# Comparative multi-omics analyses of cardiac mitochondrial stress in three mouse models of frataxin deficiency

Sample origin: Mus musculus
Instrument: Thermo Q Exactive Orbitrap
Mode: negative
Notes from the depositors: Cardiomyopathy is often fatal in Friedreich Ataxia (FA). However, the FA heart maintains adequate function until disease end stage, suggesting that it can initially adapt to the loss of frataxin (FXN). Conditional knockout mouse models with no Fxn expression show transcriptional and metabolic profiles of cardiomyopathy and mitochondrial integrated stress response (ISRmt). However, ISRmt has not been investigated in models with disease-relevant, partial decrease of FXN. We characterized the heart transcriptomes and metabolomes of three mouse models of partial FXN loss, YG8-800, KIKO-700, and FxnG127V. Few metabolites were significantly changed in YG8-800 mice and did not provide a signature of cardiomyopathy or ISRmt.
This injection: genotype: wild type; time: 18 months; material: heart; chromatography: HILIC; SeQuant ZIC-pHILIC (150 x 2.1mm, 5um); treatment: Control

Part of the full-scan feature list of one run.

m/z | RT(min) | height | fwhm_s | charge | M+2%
155.002 | 0.22 | 5.0e5 | 7 | - | -
155.002 | 0.47 | 4.8e5 | 7 | - | -
88.004 | 0.74 | 6.0e5 | 20 | - | -
155.002 | 0.98 | 4.4e5 | 12 | - | -
109.004 | 1.10 | 7.4e6 | 30 | - | -
88.004 | 1.10 | 6.2e5 | 17 | - | -
155.002 | 1.12 | 4.5e5 | 16 | - | -
88.004 | 1.21 | 6.2e5 | 8 | - | -
155.002 | 1.34 | 4.2e5 | 14 | - | -
155.002 | 1.68 | 4.1e5 | 14 | - | -
109.004 | 1.84 | 7.7e6 | 193 | - | -
155.002 | 1.84 | 4.1e5 | 8 | - | -
434.266 | 1.86 | 7.2e5 | 12 | 1 | 4
374.245 | 1.86 | 6.6e5 | 12 | 1 | 3
88.004 | 2.01 | 6.7e5 | 48 | - | -
168.989 | 2.05 | 5.6e7 | 4 | 1 | -
146.988 | 2.05 | 7.7e5 | 4 | - | -
212.979 | 2.09 | 3.9e7 | 6 | 1 | -
426.965 | 2.09 | 3.7e6 | 6 | 1 | -
274.980 | 2.09 | 1.0e6 | 8 | 1 | -
168.982 | 2.09 | 5.9e5 | 7 | - | -
168.997 | 2.09 | 5.7e5 | 7 | - | -
168.983 | 2.09 | 5.5e5 | 7 | - | -
239.129 | 2.09 | 5.3e5 | 8 | 1 | -
168.995 | 2.09 | 4.9e5 | 7 | - | -
155.002 | 2.13 | 4.1e5 | 25 | - | -
199.170 | 2.21 | 3.6e5 | 12 | 1 | -
230.997 | 2.30 | 9.0e6 | 9 | 1 | 4
151.040 | 2.30 | 4.1e5 | 9 | 1 | -
162.982 | 2.36 | 4.6e5 | 8 | - | -
155.002 | 2.36 | 3.8e5 | 24 | - | -
171.139 | 2.40 | 5.4e5 | 10 | 1 | -
157.123 | 2.53 | 1.6e6 | 9 | 1 | -
228.070 | 2.66 | 4.3e5 | 8 | 1 | 5
239.033 | 2.75 | 7.6e6 | 6 | 1 | 1
214.988 | 2.75 | 1.4e6 | 6 | 1 | 33
149.001 | 2.75 | 1.1e6 | 8 | 1 | -
225.017 | 2.77 | 5.1e5 | 6 | 1 | -
155.002 | 2.81 | 3.6e5 | 17 | - | -
143.108 | 2.85 | 1.0e6 | 15 | 1 | -
242.176 | 2.92 | 1.2e6 | 5 | 1 | -
512.269 | 2.92 | 9.8e5 | 8 | 1 | -
129.092 | 2.92 | 5.4e5 | 5 | - | -
241.073 | 2.92 | 4.5e5 | 9 | 1 | -
188.039 | 2.92 | 4.1e5 | 6 | 1 | -
159.103 | 2.92 | 3.9e5 | 5 | 1 | -
514.284 | 2.94 | 3.6e6 | 8 | 1 | 3
172.991 | 3.05 | 4.2e5 | 5 | - | -
155.002 | 3.11 | 3.6e5 | 25 | - | -
112.986 | 3.18 | 2.9e7 | 18 | 1 | -
172.991 | 3.18 | 1.0e6 | 13 | 1 | 17
136.999 | 3.26 | 5.7e5 | 13 | - | -
121.041 | 3.42 | 4.4e5 | 20 | - | -
151.015 | 3.46 | 3.4e6 | 5 | - | -
136.999 | 3.50 | 5.9e5 | 83 | - | -
98.949 | 3.64 | 1.3e6 | 5 | - | -
98.949 | 3.70 | 2.6e6 | 7 | - | -
100.946 | 3.70 | 1.0e6 | 11 | - | -
188.986 | 3.84 | 3.6e5 | 10 | 1 | 4
151.015 | 4.16 | 3.3e6 | 268 | - | -
131.071 | 4.27 | 5.7e5 | 22 | 1 | -
141.017 | 4.45 | 3.0e6 | 146 | - | -
149.994 | 4.66 | 1.0e7 | 223 | - | -
111.020 | 4.70 | 1.4e6 | 12 | 1 | -
109.004 | 4.81 | 6.7e6 | 45 | - | -
136.999 | 4.81 | 5.0e5 | 157 | - | -
146.966 | 4.90 | 4.7e5 | 88 | - | -
233.103 | 4.97 | 7.1e5 | 17 | 1 | -
88.004 | 5.06 | 6.5e5 | 48 | - | -
121.029 | 5.28 | 7.1e5 | 12 | 1 | -
326.111 | 5.30 | 3.8e6 | 14 | 1 | 2
302.066 | 5.30 | 1.7e6 | 13 | 1 | 31
266.090 | 5.32 | 7.9e5 | 14 | 1 | -
329.085 | 5.32 | 7.0e5 | 14 | 1 | -
135.971 | 5.34 | 3.7e5 | 252 | - | -
109.004 | 5.36 | 5.9e6 | 166 | - | -
117.056 | 5.36 | 1.5e6 | 10 | 1 | -
134.047 | 5.47 | 5.6e6 | 14 | 1 | -
112.052 | 5.71 | 4.9e6 | 13 | 1 | -
306.058 | 6.02 | 2.8e6 | 15 | 1 | 2
243.062 | 6.04 | 9.3e6 | 14 | 1 | 1
279.039 | 6.04 | 4.8e6 | 14 | 1 | 32
303.083 | 6.04 | 1.8e6 | 14 | 1 | 2
111.020 | 6.04 | 6.6e5 | 20 | 1 | -
325.065 | 6.04 | 6.5e5 | 14 | 1 | -
88.004 | 6.15 | 7.1e5 | 91 | - | -
287.161 | 6.19 | 2.2e6 | 13 | 1 | 1
135.031 | 6.38 | 6.3e6 | 12 | 1 | -
217.034 | 6.38 | 7.3e5 | 12 | 1 | -
293.052 | 6.38 | 4.9e5 | 9 | 1 | -
299.037 | 6.38 | 3.7e5 | 12 | 1 | -
208.986 | 6.42 | 5.7e5 | 17 | - | -
96.970 | 6.42 | 4.2e5 | 13 | - | -
164.072 | 6.73 | 7.9e6 | 13 | 1 | -
103.040 | 6.73 | 9.9e5 | 12 | 1 | -
177.040 | 6.80 | 2.7e6 | 207 | - | -
87.009 | 6.84 | 1.1e6 | 8 | - | -
155.002 | 6.86 | 5.4e5 | 33 | 1 | -
87.009 | 6.92 | 2.5e6 | 9 | 1 | 1
202.109 | 6.96 | 7.4e5 | 11 | 1 | -
169.098 | 6.96 | 6.3e5 | 14 | 1 | -
213.124 | 6.96 | 3.6e5 | 14 | 1 | -
130.087 | 6.98 | 1.3e7 | 10 | 1 | -
158.119 | 6.98 | 1.3e6 | 11 | 1 | -
262.130 | 6.98 | 6.0e5 | 11 | 1 | -
155.002 | 6.98 | 5.6e5 | 21 | - | -
180.034 | 7.04 | 2.7e6 | 9 | 1 | 5
128.035 | 7.07 | 9.7e5 | 165 | - | -
349.077 | 7.21 | 7.3e5 | 20 | 1 | -
330.069 | 7.21 | 6.5e5 | 12 | 1 | -
267.074 | 7.23 | 2.3e7 | 13 | 1 | 1
535.154 | 7.23 | 1.6e6 | 10 | 1 | 5
557.136 | 7.23 | 6.5e5 | 12 | 1 | 5
303.050 | 7.23 | 4.7e5 | 13 | 1 | 32
486.184 | 7.25 | 8.3e5 | 10 | 1 | 5
218.103 | 7.27 | 1.5e7 | 11 | 1 | 1
437.214 | 7.27 | 1.8e6 | 9 | 1 | 3
281.099 | 7.27 | 6.9e5 | 12 | 1 | -
254.080 | 7.27 | 3.8e5 | 11 | 1 | 30
309.113 | 7.29 | 1.3e6 | 11 | 1 | 4
392.120 | 7.29 | 5.6e5 | 11 | 1 | -
410.130 | 7.29 | 5.5e5 | 11 | 1 | -
130.087 | 7.33 | 4.5e6 | 11 | 1 | 1
88.004 | 7.35 | 7.8e5 | 33 | - | -
103.040 | 7.35 | 7.4e5 | 12 | - | -
306.156 | 7.35 | 4.9e5 | 11 | 1 | -
233.030 | 7.39 | 6.3e5 | 197 | 1 | -
128.035 | 7.41 | 1.2e6 | 42 | - | -
145.051 | 7.48 | 6.6e5 | 10 | 1 | -
89.024 | 7.50 | 1.1e6 | 180 | - | -
166.018 | 7.56 | 3.3e6 | 10 | 1 | 4
129.019 | 7.63 | 1.1e6 | 100 | - | -
181.051 | 7.67 | 1.3e6 | 10 | 1 | -
223.082 | 7.69 | 2.3e6 | 11 | 1 | 1
203.083 | 7.69 | 1.4e6 | 13 | 1 | -
242.078 | 7.69 | 1.0e6 | 10 | 1 | -
199.038 | 7.69 | 4.4e5 | 10 | 1 | 31
196.029 | 7.71 | 1.4e6 | 10 | 1 | 6
222.098 | 7.71 | 7.5e5 | 14 | 1 | -
258.075 | 7.71 | 5.6e5 | 10 | 1 | 34
285.094 | 7.71 | 5.4e5 | 10 | 1 | -
147.030 | 7.71 | 5.1e5 | 60 | - | -
103.040 | 7.74 | 4.5e6 | 8 | 1 | 1
89.024 | 7.74 | 1.4e6 | 14 | - | -
142.999 | 7.74 | 4.0e5 | 53 | 1 | -
148.044 | 7.76 | 3.5e6 | 10 | 1 | 4
178.018 | 7.80 | 8.7e6 | 10 | 1 | 5
160.061 | 7.91 | 5.7e5 | 10 | 1 | -
243.062 | 7.91 | 4.3e5 | 11 | 1 | -
89.024 | 7.93 | 4.1e7 | 8 | 1 | -
89.021 | 7.97 | 6.9e5 | 14 | - | -
288.986 | 8.03 | 4.2e5 | 16 | - | -
89.024 | 8.07 | 3.3e8 | 9 | 1 | 1
187.042 | 8.07 | 3.6e7 | 14 | 1 | 1
186.046 | 8.07 | 8.5e6 | 14 | 1 | 29
201.038 | 8.07 | 1.6e6 | 11 | 1 | -
179.056 | 8.07 | 1.5e6 | 10 | 1 | -
221.012 | 8.07 | 1.4e6 | 10 | 1 | -
171.027 | 8.09 | 1.3e6 | 17 | - | -
222.098 | 8.09 | 4.1e5 | 10 | - | -
89.024 | 8.11 | 3.4e8 | 5 | 1 | 1
103.040 | 8.13 | 1.1e6 | 12 | - | -
128.035 | 8.13 | 1.1e6 | 20 | - | -
117.019 | 8.13 | 5.3e5 | 17 | - | -
75.009 | 8.15 | 9.4e5 | 38 | - | -
109.004 | 8.20 | 3.8e6 | 12 | - | -
165.077 | 8.22 | 9.4e5 | 11 | 1 | -
182.049 | 8.22 | 7.3e5 | 10 | 1 | 5
101.024 | 8.22 | 4.6e5 | 67 | - | -
112.999 | 8.22 | 3.9e5 | 398 | - | -
226.996 | 8.24 | 2.8e6 | 21 | 1 | 33
208.986 | 8.26 | 6.8e5 | 16 | - | -
226.012 | 8.26 | 4.6e5 | 50 | 1 | 30
89.024 | 8.28 | 1.1e8 | 15 | - | -
116.072 | 8.28 | 5.2e6 | 11 | 1 | 1
87.009 | 8.28 | 8.9e5 | 16 | - | -
173.009 | 8.28 | 7.0e5 | 70 | 1 | -
147.030 | 8.30 | 5.2e5 | 21 | - | -
114.056 | 8.36 | 2.4e6 | 11 | 1 | -
155.002 | 8.38 | 7.3e5 | 68 | - | -
222.135 | 8.38 | 5.8e5 | 11 | 1 | -
116.035 | 8.38 | 5.1e5 | 126 | 1 | -
109.004 | 8.40 | 3.7e6 | 9 | - | -
151.061 | 8.42 | 7.3e5 | 12 | 1 | -
101.024 | 8.42 | 4.4e5 | 9 | - | -
254.015 | 8.44 | 3.1e6 | 27 | 1 | 2
147.066 | 8.46 | 8.5e5 | 11 | 1 | -
152.002 | 8.46 | 6.8e5 | 14 | 1 | 5
146.966 | 8.48 | 1.9e6 | 12 | - | -
236.005 | 8.50 | 1.0e6 | 27 | - | -
287.161 | 8.53 | 1.2e6 | 12 | 1 | -
155.002 | 8.53 | 6.8e5 | 9 | - | -
213.013 | 8.55 | 4.0e5 | 9 | 1 | 4
89.024 | 8.57 | 4.4e7 | 28 | - | -
128.035 | 8.57 | 4.7e6 | 15 | 1 | 1
169.018 | 8.57 | 4.4e5 | 12 | 1 | 5
201.026 | 8.59 | 1.6e6 | 84 | 1 | 14
214.022 | 8.59 | 8.0e5 | 11 | 1 | -
177.040 | 8.63 | 3.2e6 | 128 | - | -
147.030 | 8.63 | 5.6e5 | 5 | - | -
151.026 | 8.65 | 1.2e7 | 12 | 1 | -
142.999 | 8.75 | 5.2e5 | 11 | 1 | -
220.119 | 8.77 | 1.1e7 | 11 | 1 | 1
146.082 | 8.77 | 3.8e6 | 11 | 1 | -
109.004 | 8.77 | 3.7e6 | 33 | - | -
151.015 | 8.77 | 1.8e6 | 20 | - | -
146.046 | 8.77 | 9.2e5 | 16 | - | -
155.002 | 8.77 | 9.1e5 | 22 | - | -
144.030 | 8.77 | 6.8e5 | 9 | 1 | -
126.020 | 8.77 | 4.4e5 | 9 | 1 | -
206.103 | 8.77 | 3.9e5 | 9 | 1 | -
218.140 | 8.79 | 5.4e5 | 11 | 1 | 6
137.024 | 8.79 | 4.0e5 | 12 | 1 | -
190.036 | 8.83 | 4.2e5 | 15 | 1 | -
222.135 | 8.85 | 4.1e6 | 6 | 1 | -
141.017 | 8.87 | 5.4e6 | 314 | 1 | 1
199.072 | 8.87 | 1.2e6 | 11 | 1 | -
270.102 | 8.89 | 5.5e5 | 145 | 1 | -
180.067 | 8.91 | 3.1e6 | 12 | 1 | -
262.070 | 8.93 | 3.6e5 | 10 | 1 | -
75.009 | 8.95 | 7.5e5 | 7 | - | -
117.019 | 8.95 | 5.5e5 | 80 | - | -
254.015 | 8.98 | 8.1e5 | 16 | 1 | -
89.024 | 9.00 | 2.0e7 | 27 | - | -
177.040 | 9.04 | 3.3e6 | 13 | - | -
109.004 | 9.10 | 3.5e6 | 46 | - | -
189.040 | 9.10 | 2.1e6 | 17 | 1 | 1
151.015 | 9.10 | 1.8e6 | 13 | - | -
128.035 | 9.10 | 1.1e6 | 13 | - | -
137.036 | 9.10 | 4.7e5 | 14 | 1 | -
168.078 | 9.12 | 2.8e6 | 10 | 1 | -
250.081 | 9.12 | 4.1e5 | 11 | 1 | -
124.991 | 9.14 | 1.0e7 | 11 | 1 | 4
155.002 | 9.17 | 8.1e5 | 13 | 1 | -
75.009 | 9.23 | 8.1e5 | 56 | - | -
173.093 | 9.25 | 8.9e5 | 10 | 1 | -
157.037 | 9.30 | 4.2e6 | 13 | 1 | 1
239.040 | 9.32 | 3.7e5 | 15 | 1 | -
181.072 | 9.39 | 1.6e6 | 16 | 1 | 1
217.048 | 9.41 | 9.8e5 | 15 | - | -
155.002 | 9.45 | 9.6e5 | 19 | - | -
172.958 | 9.45 | 6.3e5 | 30 | - | -
181.029 | 9.50 | 2.0e6 | 13 | 1 | 4
194.906 | 9.52 | 6.9e5 | 20 | - | -
116.929 | 9.52 | 4.6e5 | 24 | - | -
208.935 | 9.58 | 5.0e5 | 30 | - | -
191.020 | 9.61 | 2.6e6 | 47 | 1 | 1
129.019 | 9.61 | 1.8e6 | 31 | - | -
155.002 | 9.63 | 1.1e6 | 19 | - | -
215.033 | 9.67 | 3.0e6 | 12 | 1 | 32
252.066 | 9.67 | 2.7e6 | 10 | 1 | 4
88.040 | 9.67 | 1.9e6 | 5 | - | -
122.976 | 9.67 | 5.4e5 | 57 | - | -
242.052 | 9.69 | 6.9e5 | 12 | 1 | -
89.024 | 9.71 | 1.1e7 | 18 | - | -
784.150 | 9.71 | 1.4e6 | 12 | 1 | 8
283.114 | 9.75 | 1.6e6 | 25 | - | -
88.040 | 9.77 | 1.3e7 | 5 | - | -
239.115 | 9.77 | 3.0e6 | 10 | 1 | -
211.040 | 9.77 | 4.2e5 | 12 | 1 | -
348.087 | 9.79 | 7.2e5 | 10 | 1 | -
139.985 | 9.81 | 2.0e6 | 14 | - | -
105.019 | 9.83 | 5.3e6 | 6 | 1 | -
130.052 | 9.83 | 2.0e6 | 8 | 1 | -
131.059 | 9.83 | 6.4e5 | 6 | - | -
316.117 | 9.85 | 2.7e6 | 11 | 1 | 2
242.080 | 9.85 | 5.4e5 | 12 | 1 | -
130.052 | 9.87 | 1.5e6 | 7 | 1 | -
387.165 | 9.87 | 1.4e6 | 10 | 1 | 2
117.019 | 9.87 | 5.7e5 | 8 | - | -
88.040 | 9.91 | 5.4e7 | 8 | 1 | -
131.065 | 9.91 | 4.6e6 | 11 | 1 | -
392.201 | 9.91 | 2.6e6 | 8 | 1 | 2
212.065 | 9.91 | 6.1e5 | 30 | 1 | -
166.039 | 9.91 | 4.9e5 | 13 | 1 | 34
206.031 | 9.91 | 4.3e5 | 15 | - | -
302.055 | 9.91 | 3.8e5 | 12 | 1 | -
130.062 | 9.93 | 9.9e7 | 11 | 1 | -
261.132 | 9.93 | 8.4e6 | 9 | 1 | 1
310.126 | 9.93 | 1.4e6 | 14 | 1 | -
131.059 | 9.93 | 1.1e6 | 8 | 1 | -
654.340 | 9.93 | 8.0e5 | 12 | 1 | 5
125.018 | 9.93 | 5.5e5 | 5 | - | -
785.409 | 9.93 | 5.2e5 | 12 | 1 | 10
523.271 | 9.93 | 4.7e5 | 11 | 1 | -
135.030 | 9.95 | 1.1e6 | 12 | - | -
283.030 | 9.95 | 4.6e5 | 17 | - | -
209.030 | 9.95 | 3.9e5 | 36 | - | -
130.066 | 9.97 | 7.2e5 | 11 | 1 | 12
88.040 | 10.01 | 3.9e7 | 8 | 1 | -
112.052 | 10.01 | 6.0e6 | 31 | 1 | -
118.051 | 10.03 | 2.4e7 | 10 | 1 | 1
109.004 | 10.03 | 3.2e6 | 31 | - | -
228.081 | 10.03 | 9.0e5 | 11 | 1 | 4
367.105 | 10.03 | 8.9e5 | 10 | 1 | 4
89.024 | 10.05 | 9.6e6 | 12 | - | -
298.114 | 10.05 | 2.3e6 | 11 | 1 | 2
124.007 | 10.05 | 1.7e6 | 4 | - | -
128.035 | 10.05 | 1.4e6 | 53 | - | -
125.018 | 10.05 | 1.2e6 | 10 | 1 | -
155.059 | 10.05 | 4.0e5 | 11 | - | -
154.062 | 10.07 | 3.9e7 | 10 | 1 | -
334.126 | 10.07 | 1.5e6 | 10 | 1 | 2
309.132 | 10.07 | 8.5e5 | 7 | 1 | -
307.114 | 10.07 | 5.2e5 | 6 | 1 | -
126.031 | 10.09 | 5.9e5 | 63 | - | -
179.056 | 10.11 | 1.4e6 | 35 | 1 | -
128.035 | 10.11 | 1.3e6 | 12 | - | -
101.024 | 10.11 | 6.1e5 | 102 | 1 | -
113.024 | 10.11 | 3.9e5 | 19 | - | -
215.033 | 10.13 | 3.4e6 | 7 | 1 | 32
129.019 | 10.13 | 1.7e6 | 19 | - | -
226.996 | 10.13 | 4.9e5 | 10 | - | -
242.052 | 10.13 | 4.6e5 | 8 | - | -
155.002 | 10.15 | 1.3e6 | 67 | - | -
304.071 | 10.15 | 8.4e5 | 7 | 1 | 4
279.077 | 10.15 | 7.0e5 | 7 | 1 | -
167.013 | 10.15 | 3.8e5 | 8 | - | -
297.973 | 10.17 | 4.7e5 | 6 | - | -
287.052 | 10.19 | 5.2e5 | 10 | 1 | -
89.024 | 10.21 | 8.2e6 | 24 | - | -
245.043 | 10.23 | 4.6e6 | 11 | 1 | 1
108.012 | 10.27 | 1.5e6 | 9 | 1 | -
124.043 | 10.29 | 9.0e5 | 8 | - | -
292.036 | 10.31 | 9.1e5 | 14 | 1 | -
165.040 | 10.35 | 1.3e6 | 20 | 1 | -
167.021 | 10.35 | 9.0e5 | 14 | - | -
123.998 | 10.35 | 4.5e5 | 12 | - | -
206.010 | 10.35 | 4.2e5 | 21 | - | -
123.972 | 10.37 | 1.8e6 | 7 | - | -
135.030 | 10.39 | 8.0e6 | 13 | 1 | -
874.095 | 10.39 | 1.9e6 | 9 | 1 | 37
127.051 | 10.39 | 1.7e6 | 6 | - | -
124.007 | 10.41 | 6.5e8 | 13 | 1 | 5
249.022 | 10.41 | 1.0e8 | 11 | 1 | 9
499.051 | 10.41 | 1.5e7 | 9 | 1 | 18
125.010 | 10.41 | 1.4e7 | 13 | - | -
624.066 | 10.41 | 5.0e6 | 8 | 1 | 24
125.007 | 10.41 | 4.9e6 | 13 | 1 | 15
79.957 | 10.41 | 4.2e6 | 12 | - | -
749.080 | 10.41 | 3.1e6 | 9 | 1 | 31
374.036 | 10.41 | 1.3e6 | 8 | 1 | 16
999.109 | 10.41 | 9.5e5 | 8 | - | -
250.020 | 10.41 | 8.2e5 | 8 | - | -
125.004 | 10.42 | 2.3e6 | 13 | 1 | 32
123.970 | 10.44 | 1.7e6 | 8 | - | -
124.045 | 10.44 | 9.4e5 | 4 | - | -
119.976 | 10.44 | 8.4e5 | 6 | - | -
75.009 | 10.44 | 6.7e5 | 5 | - | -
145.055 | 10.46 | 8.8e5 | 12 | - | -
145.015 | 10.46 | 4.9e5 | 6 | - | -
145.053 | 10.46 | 4.1e5 | 13 | - | -
146.065 | 10.48 | 1.0e7 | 11 | 1 | -
112.052 | 10.48 | 4.3e6 | 22 | - | -
270.077 | 10.48 | 2.7e6 | 9 | 1 | 5
125.035 | 10.48 | 4.6e5 | 11 | - | -
109.041 | 10.48 | 3.7e5 | 14 | - | -
145.062 | 10.50 | 1.9e8 | 11 | 1 | 1
127.051 | 10.50 | 5.2e6 | 9 | 1 | -
146.059 | 10.50 | 1.5e6 | 9 | - | -
291.131 | 10.50 | 1.4e6 | 8 | 1 | -
179.056 | 10.50 | 9.9e5 | 8 | - | -
123.972 | 10.50 | 7.2e5 | 7 | - | -
214.048 | 10.50 | 4.4e5 | 8 | - | -
403.555 | 10.52 | 9.5e5 | 11 | 2 | -
227.065 | 10.52 | 3.9e5 | 9 | - | -
128.035 | 10.54 | 5.4e6 | 18 | 1 | 1
119.976 | 10.54 | 7.5e5 | 14 | - | -
503.112 | 10.54 | 6.7e5 | 8 | 1 | 7
256.050 | 10.54 | 5.4e5 | 8 | - | -
102.056 | 10.54 | 4.0e5 | 25 | - | -
109.004 | 10.56 | 3.0e6 | 127 | 1 | -
378.098 | 10.56 | 1.1e6 | 9 | - | -
292.059 | 10.56 | 4.2e5 | 11 | - | -
271.004 | 10.58 | 1.3e6 | 11 | 1 | 8
382.075 | 10.58 | 1.3e6 | 8 | 1 | 8
507.089 | 10.58 | 7.7e5 | 8 | 1 | 11
324.016 | 10.60 | 4.9e5 | 10 | 1 | -
141.017 | 10.62 | 2.1e6 | 59 | - | -
110.976 | 10.66 | 1.3e6 | 11 | - | -
80.965 | 10.66 | 5.6e5 | 10 | - | -
468.139 | 10.66 | 5.2e5 | 10 | - | -
226.996 | 10.72 | 1.0e6 | 21 | 1 | 32
134.895 | 10.72 | 8.4e5 | 24 | - | -
173.009 | 10.72 | 7.1e5 | 21 | 1 | -
170.997 | 10.72 | 3.7e5 | 40 | 1 | -
572.080 | 10.74 | 2.6e6 | 11 | 1 | 5
276.979 | 10.74 | 8.7e5 | 8 | - | -
209.030 | 10.74 | 7.1e5 | 22 | - | -
308.099 | 10.74 | 5.1e5 | 16 | - | -
126.020 | 10.74 | 4.6e5 | 19 | - | -
144.030 | 10.74 | 4.6e5 | 19 | - | -
131.046 | 10.76 | 1.4e7 | 10 | 1 | -
379.101 | 10.76 | 2.3e6 | 7 | 1 | 28
113.036 | 10.76 | 1.0e6 | 10 | - | -
114.020 | 10.76 | 6.2e5 | 16 | - | -
143.046 | 10.76 | 5.1e5 | 13 | - | -
199.001 | 10.78 | 2.7e6 | 18 | 1 | 2
179.056 | 10.78 | 1.1e6 | 11 | 1 | -
166.975 | 10.78 | 8.6e5 | 17 | - | -
